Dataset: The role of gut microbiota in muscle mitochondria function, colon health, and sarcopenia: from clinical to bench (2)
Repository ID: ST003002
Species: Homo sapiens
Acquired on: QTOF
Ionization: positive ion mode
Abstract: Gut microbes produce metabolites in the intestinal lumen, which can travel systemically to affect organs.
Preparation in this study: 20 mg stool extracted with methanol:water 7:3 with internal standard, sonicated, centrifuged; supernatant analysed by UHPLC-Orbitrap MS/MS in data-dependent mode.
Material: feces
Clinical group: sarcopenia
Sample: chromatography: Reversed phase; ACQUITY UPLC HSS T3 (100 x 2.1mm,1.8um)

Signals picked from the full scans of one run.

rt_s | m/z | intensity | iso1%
56 | 317.171 | 4.6e2 | -
56 | 206.999 | 3.3e2 | -
57 | 123.056 | 1.2e3 | -
57 | 138.000 | 8.4e2 | -
57 | 194.961 | 7.8e2 | -
57 | 94.065 | 6.3e2 | -
57 | 230.959 | 4.2e2 | -
57 | 219.134 | 4.1e2 | -
57 | 159.150 | 4.0e2 | -
57 | 62.991 | 3.8e2 | -
57 | 127.123 | 1.1e3 | -
57 | 243.134 | 9.8e2 | -
57 | 179.964 | 9.3e2 | -
57 | 124.039 | 9.1e2 | -
57 | 51.477 | 7.3e2 | -
57 | 287.159 | 6.2e2 | -
57 | 187.108 | 5.8e2 | -
57 | 335.991 | 5.0e2 | -
57 | 99.991 | 3.9e2 | -
57 | 308.973 | 3.8e2 | -
57 | 196.956 | 3.7e2 | -
57 | 225.123 | 3.4e2 | -
57 | 259.135 | 2.8e2 | -
58 | 98.993 | 1.1e3 | -
58 | 176.165 | 9.4e2 | -
58 | 378.175 | 8.7e2 | -
58 | 98.497 | 8.2e2 | -
58 | 194.117 | 6.9e2 | -
58 | 141.066 | 6.4e2 | -
58 | 131.118 | 6.4e2 | -
58 | 306.155 | 6.3e2 | -
58 | 137.504 | 5.8e2 | -
58 | 206.164 | 5.2e2 | -
58 | 223.021 | 4.9e2 | -
58 | 288.144 | 4.4e2 | -
58 | 217.118 | 4.1e2 | -
58 | 234.170 | 4.0e2 | -
58 | 231.134 | 4.0e2 | -
58 | 102.055 | 3.9e2 | -
58 | 222.133 | 3.6e2 | -
58 | 278.159 | 3.6e2 | -
58 | 76.076 | 3.5e2 | -
58 | 306.032 | 3.4e2 | -
58 | 257.150 | 1.1e3 | -
58 | 157.097 | 6.9e2 | -
58 | 176.092 | 6.6e2 | -
58 | 195.160 | 6.5e2 | -
58 | 239.139 | 6.4e2 | -
58 | 189.124 | 5.1e2 | -
58 | 96.044 | 5.0e2 | -
58 | 229.118 | 4.9e2 | -
58 | 272.197 | 4.4e2 | -
58 | 201.124 | 4.2e2 | -
58 | 247.130 | 2.9e2 | -
58 | 234.134 | 2.8e2 | -
59 | 150.951 | 7.7e2 | -
59 | 203.175 | 7.1e2 | -
59 | 111.055 | 5.4e2 | -
59 | 116.071 | 5.0e2 | -
59 | 91.481 | 4.6e2 | -
59 | 190.143 | 4.5e2 | -
59 | 126.091 | 4.1e2 | -
59 | 216.122 | 3.5e2 | -
59 | 367.953 | 3.3e2 | -
59 | 135.092 | 1.4e3 | -
59 | 153.102 | 1.2e3 | -
59 | 201.159 | 1.1e3 | -
59 | 110.060 | 8.7e2 | -
59 | 81.045 | 5.4e2 | -
59 | 249.980 | 4.9e2 | -
59 | 55.054 | 4.8e2 | -
59 | 62.018 | 4.2e2 | -
59 | 83.050 | 3.8e2 | -
59 | 138.092 | 3.4e2 | -
59 | 114.067 | 3.4e2 | -
59 | 72.938 | 3.2e2 | -
60 | 329.988 | 1.1e3 | -
60 | 75.027 | 6.6e2 | -
60 | 130.050 | 5.6e2 | -
60 | 142.123 | 4.3e2 | -
60 | 134.920 | 4.2e2 | -
60 | 50.973 | 3.6e2 | -
60 | 121.011 | 3.5e2 | -
60 | 114.948 | 2.5e2 | -
60 | 209.964 | 1.1e3 | -
60 | 270.976 | 7.3e2 | -
60 | 146.154 | 6.5e2 | -
60 | 148.971 | 4.6e2 | -
60 | 129.103 | 4.5e2 | -
60 | 130.123 | 4.1e2 | -
60 | 322.147 | 3.7e2 | -
60 | 98.470 | 3.6e2 | -
61 | 123.092 | 9.4e2 | -
61 | 197.128 | 6.8e2 | -
61 | 85.029 | 6.1e2 | -
61 | 141.102 | 5.7e2 | -
61 | 270.134 | 4.5e2 | -
61 | 112.087 | 4.2e2 | -
61 | 165.102 | 3.5e2 | -
61 | 260.148 | 3.0e2 | -
61 | 183.112 | 1.3e3 | -
61 | 61.011 | 1.1e3 | -
61 | 69.070 | 6.9e2 | -
61 | 106.980 | 3.6e2 | -
62 | 175.144 | 1.3e3 | -
62 | 168.114 | 4.4e2 | -
62 | 188.127 | 3.0e2 | -
62 | 95.061 | 1.5e3 | -
62 | 65.994 | 6.9e2 | -
63 | 128.082 | 9.3e2 | -
63 | 167.118 | 7.3e2 | -
63 | 269.153 | 3.6e2 | -
63 | 137.107 | 1.5e3 | -
63 | 99.092 | 1.3e3 | -
63 | 223.107 | 1.3e3 | -
63 | 163.061 | 6.8e2 | -
63 | 94.040 | 3.3e2 | -
63 | 130.159 | 3.0e2 | -
64 | 240.123 | 8.8e2 | -
64 | 214.144 | 1.4e3 | -
64 | 187.144 | 1.4e3 | -
64 | 158.118 | 9.1e2 | -
65 | 491.246 | 1.1e3 | -
65 | 171.113 | 1.1e3 | -
65 | 145.097 | 8.0e2 | -
65 | 189.160 | 5.0e2 | -
65 | 155.118 | 4.8e2 | -
65 | 205.119 | 3.7e2 | -
65 | 112.112 | 3.0e2 | -
65 | 185.128 | 7.0e2 | -
65 | 202.180 | 4.7e2 | -
65 | 212.139 | 3.9e2 | -
65 | 187.180 | 3.5e2 | -
66 | 159.112 | 8.7e2 | -
66 | 168.102 | 4.4e2 | -
66 | 173.165 | 9.8e2 | -
66 | 92.049 | 9.2e2 | -
66 | 200.175 | 7.7e2 | -
67 | 225.123 | 1.2e3 | -
67 | 110.060 | 7.8e2 | -
67 | 166.087 | 6.4e2 | -
67 | 186.086 | 6.2e2 | -
67 | 129.103 | 3.7e2 | -
67 | 112.050 | 1.5e3 | -
67 | 168.065 | 1.3e3 | -
67 | 202.144 | 1.0e3 | -
67 | 251.139 | 9.5e2 | -
67 | 154.087 | 8.8e2 | -
67 | 243.134 | 8.5e2 | -
67 | 268.118 | 8.5e2 | -
67 | 134.081 | 8.4e2 | -
67 | 56.050 | 7.6e2 | -
67 | 273.144 | 7.6e2 | -
67 | 336.156 | 7.4e2 | -
67 | 169.097 | 7.2e2 | -
67 | 175.108 | 7.2e2 | -
67 | 242.103 | 6.7e2 | -
67 | 80.050 | 6.5e2 | -
67 | 109.076 | 5.3e2 | -
67 | 128.070 | 5.0e2 | -
67 | 232.121 | 4.8e2 | -
67 | 276.148 | 4.7e2 | -
67 | 198.112 | 4.6e2 | -
67 | 290.158 | 4.4e2 | -
67 | 127.086 | 4.1e2 | -
67 | 389.241 | 4.0e2 | -
67 | 246.184 | 4.0e2 | -
67 | 289.174 | 3.6e2 | -
67 | 309.154 | 3.2e2 | -
67 | 371.181 | 3.1e2 | -
68 | 229.119 | 1.4e3 | -
68 | 123.044 | 1.3e3 | -
68 | 274.140 | 1.2e3 | -
68 | 199.108 | 1.1e3 | -
68 | 152.057 | 1.1e3 | -
68 | 215.138 | 1.0e3 | -
68 | 200.128 | 1.0e3 | -
68 | 217.118 | 1.0e3 | -
68 | 304.150 | 9.8e2 | -
68 | 220.154 | 9.8e2 | -
68 | 189.124 | 9.7e2 | -
68 | 234.133 | 9.6e2 | -
68 | 190.107 | 9.1e2 | -
68 | 102.055 | 8.3e2 | -
68 | 203.140 | 8.2e2 | -
68 | 329.175 | 7.6e2 | -
68 | 255.134 | 7.5e2 | -
68 | 86.061 | 7.5e2 | -
68 | 201.123 | 7.3e2 | -
68 | 325.175 | 7.3e2 | -
68 | 91.055 | 7.1e2 | -
68 | 306.146 | 6.7e2 | -
68 | 230.140 | 6.6e2 | -
68 | 119.049 | 6.6e2 | -
68 | 341.171 | 6.3e2 | -
68 | 238.108 | 6.3e2 | -
68 | 232.153 | 6.3e2 | -
68 | 241.155 | 5.6e2 | -
68 | 237.124 | 5.5e2 | -
68 | 216.128 | 4.9e2 | -
